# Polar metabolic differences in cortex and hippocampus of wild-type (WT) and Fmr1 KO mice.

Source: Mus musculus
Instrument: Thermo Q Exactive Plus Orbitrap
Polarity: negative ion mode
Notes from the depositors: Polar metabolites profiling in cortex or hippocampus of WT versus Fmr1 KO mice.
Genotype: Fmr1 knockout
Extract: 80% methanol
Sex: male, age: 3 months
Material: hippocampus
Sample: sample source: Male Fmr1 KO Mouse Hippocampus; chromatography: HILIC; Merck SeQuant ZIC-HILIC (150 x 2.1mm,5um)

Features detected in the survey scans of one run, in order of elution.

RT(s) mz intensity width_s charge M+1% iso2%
301 279.068 5.8e5 11 1 11 -
301 167.047 1.7e5 43 - - -
301 111.015 1.1e5 11 - - -
301 151.039 1.0e5 20 - - -
301 217.052 9.0e4 11 - - -
301 167.034 8.7e4 20 - - -
303 103.039 6.8e5 17 - - -
303 278.072 1.6e5 11 - - -
303 443.075 1.0e5 26 - - -
303 200.061 7.6e4 13 - - -
304 340.083 6.7e5 17 - - -
304 201.057 3.0e5 23 - - -
304 156.066 1.9e5 34 - - -
304 231.068 9.8e4 16 - - -
305 401.083 1.7e5 11 - - -
306 187.031 1.4e5 9 - - -
306 333.094 1.4e5 16 1 15 -
306 150.022 1.3e5 26 - - -
306 179.017 1.1e5 17 - - -
306 805.382 9.4e4 11 - - -
307 89.013 2.8e5 6 - - -
307 229.052 1.7e5 16 - - -
307 933.001 9.0e4 9 - - -
307 404.131 8.2e4 31 - - -
309 145.051 4.9e5 16 - - -
309 379.101 2.8e5 16 1 17 -
309 157.051 2.7e5 6 - - -
309 163.061 2.6e5 20 - - -
309 159.066 2.1e5 6 - - -
309 147.067 1.6e5 6 - - -
309 93.008 1.5e5 7 - - -
309 343.095 1.1e5 15 1 22 -
309 101.944 9.0e4 13 - - -
309 95.979 7.7e4 184 - - -
309 135.055 6.9e4 6 - - -
311 88.996 5.3e5 7 - - -
311 89.014 4.9e5 6 - - -
311 437.068 2.2e5 18 1 21 -
311 329.049 8.5e4 31 - - -
311 302.105 8.0e4 19 - - -
313 190.060 4.7e5 17 - - -
313 226.083 1.6e5 18 - - -
313 135.025 1.5e5 8 - - -
313 147.084 1.0e5 17 - - -
313 117.054 8.8e4 7 - - -
313 161.064 8.0e4 13 - - -
313 495.140 7.6e4 20 - - -
314 328.045 7.2e5 27 - - -
314 448.127 8.7e4 17 - - -
316 157.012 4.8e5 23 - - -
316 98.023 2.2e5 41 - - -
317 89.014 7.4e5 6 - - -
317 89.050 7.0e5 6 - - -
317 131.035 6.3e5 8 - - -
317 350.109 6.3e5 34 1 17 -
317 130.040 4.2e5 7 - - -
317 118.040 4.2e5 8 - - -
317 293.052 3.5e5 15 - - -
317 134.035 3.1e5 13 - - -
317 186.078 2.8e5 8 - - -
317 133.051 1.9e5 7 - - -
317 225.089 1.6e5 7 - - -
317 199.072 1.5e5 16 - - -
317 160.051 1.2e5 6 - - -
317 257.083 1.0e5 21 - - -
317 346.119 9.4e4 17 1 10 -
317 229.083 8.9e4 9 - - -
317 241.084 8.5e4 4 - - -
317 251.105 8.2e4 4 - - -
317 242.104 7.1e4 4 - - -
317 287.022 6.9e4 16 - - -
318 187.032 4.3e5 13 - - -
318 258.079 3.3e5 24 1 18 -
318 136.027 3.1e5 18 - - -
318 289.037 1.8e5 29 1 7 -
318 267.066 1.4e5 20 - - -
318 223.028 9.7e4 16 - - -
318 235.121 8.6e4 13 - - -
318 101.944 6.8e4 7 - - -
320 131.090 6.7e5 40 - - -
320 269.979 1.8e5 20 - - -
320 203.103 1.6e5 27 - - -
320 281.126 1.2e5 13 - - -
320 201.112 1.0e5 8 - - -
321 270.975 5.6e5 21 - - -
321 184.960 1.8e5 201 - - -
321 202.108 9.5e4 13 - - -
321 196.072 8.6e4 7 - - -
323 120.055 6.4e5 6 - - -
323 105.045 3.8e5 6 - - -
323 173.082 2.0e5 8 - - -
323 230.104 1.0e5 4 - - -
323 271.975 1.0e5 14 - - -
323 329.037 9.8e4 13 - - -
323 243.100 8.2e4 4 - - -
323 228.088 7.1e4 4 - - -
323 224.094 7.0e4 6 - - -
323 256.094 6.8e4 13 - - -
324 251.071 7.5e5 25 1 9 -
324 223.039 4.6e5 20 1 4 -
324 288.986 3.4e5 11 - - -
324 287.990 1.1e5 11 - - -
324 187.070 1.1e5 6 - - -
324 330.131 9.9e4 30 - - -
324 425.094 8.7e4 13 1 18 -
324 289.986 7.3e4 4 - - -
324 603.532 6.8e4 4 - - -
325 193.071 4.5e5 18 - - -
325 686.142 4.4e5 18 1 25 13
325 101.023 1.9e5 23 - - -
325 932.499 1.6e5 16 - - -
325 360.072 8.7e4 33 - - -
325 267.110 7.5e4 20 - - -
325 387.077 7.3e4 16 - - -
325 301.122 7.3e4 4 - - -
325 615.040 7.2e4 6 - - -
327 187.032 6.7e5 17 - - -
327 192.997 2.8e5 25 - - -
327 179.988 2.5e5 225 - - -
327 291.089 2.3e5 14 1 13 -
327 342.567 2.2e5 20 2 30 -
327 186.958 1.6e5 20 - - -
327 709.353 1.5e5 7 - - -
327 187.015 1.3e5 6 - - -
327 88.011 1.2e5 8 - - -
327 290.093 9.4e4 12 1 8 32
328 201.112 9.2e4 6 - - -
328 260.083 7.8e4 18 - - -
330 83.024 2.9e5 6 - - -
330 114.023 1.7e5 24 - - -
330 217.035 1.3e5 24 - - -
330 366.094 1.3e5 21 - - -
330 97.149 1.1e5 11 - - -
330 426.190 8.6e4 4 - - -
331 115.020 6.3e5 23 - - -
331 261.079 2.3e5 20 - - -
331 461.079 1.8e5 14 1 11 -
331 925.717 1.6e5 21 - - -
331 190.049 1.1e5 11 - - -
333 365.091 7.4e5 18 - - -
333 233.083 4.2e5 16 - - -
333 709.019 2.4e5 35 - - -
333 232.087 1.1e5 14 - - -
333 390.134 7.0e4 25 - - -
333 293.033 3.6e5 6 - - -
333 222.011 1.2e5 6 - - -
333 298.990 1.1e5 6 - - -
334 89.013 5.9e5 6 - - -
334 470.189 2.4e5 17 - - -
334 364.095 2.0e5 17 - - -
334 290.081 7.3e4 8 - - -
334 614.788 7.2e4 7 - - -
334 235.039 2.5e5 16 - - -
335 89.030 6.9e5 27 - - -
335 187.034 4.2e5 6 - - -
335 738.272 2.3e5 11 - - -
337 89.051 7.9e5 6 - - -
337 88.996 7.6e5 4 - - -
337 130.040 4.2e5 10 - - -
337 157.086 1.6e5 146 - - -
337 228.088 1.2e5 4 - - -
337 201.112 1.1e5 21 - - -
337 251.105 8.0e4 3 - - -
337 242.104 7.3e4 4 - - -
338 148.043 5.4e5 8 - - -
338 916.472 1.4e5 18 - - -
338 185.154 7.9e4 140 - - -
338 307.105 1.8e5 15 1 15 -
340 247.063 3.5e5 13 - - -
340 196.072 2.0e5 18 - - -
340 281.089 1.8e5 14 - - -
340 357.105 1.2e5 11 - - -
340 363.062 8.8e4 8 - - -
340 246.067 8.4e4 13 - - -
340 153.997 6.9e4 11 - - -
341 129.018 5.4e5 14 - - -
341 122.035 2.3e5 8 - - -
341 175.062 2.1e5 6 - - -
341 231.098 1.9e5 18 - - -
341 834.530 1.2e5 61 1 51 -
341 178.017 9.9e4 7 - - -
341 72.992 9.4e4 7 - - -
341 267.101 8.4e4 15 - - -
341 117.054 7.8e4 6 - - -
341 86.023 7.6e4 7 - - -
341 267.042 7.3e4 7 - - -
341 206.162 7.0e4 11 - - -
341 267.032 6.8e4 8 - - -
342 135.035 1.2e5 18 - - -
342 239.087 1.0e5 14 - - -
342 498.342 8.0e4 21 - - -
343 505.173 3.1e5 17 - - -
343 267.093 1.6e5 20 - - -
343 238.095 1.4e5 18 - - -
343 267.097 1.1e5 20 - - -
343 267.046 7.4e4 18 - - -
344 267.054 1.9e5 21 - - -
344 157.012 1.2e5 27 - - -
344 478.162 1.2e5 22 - - -
344 266.935 7.8e4 20 - - -
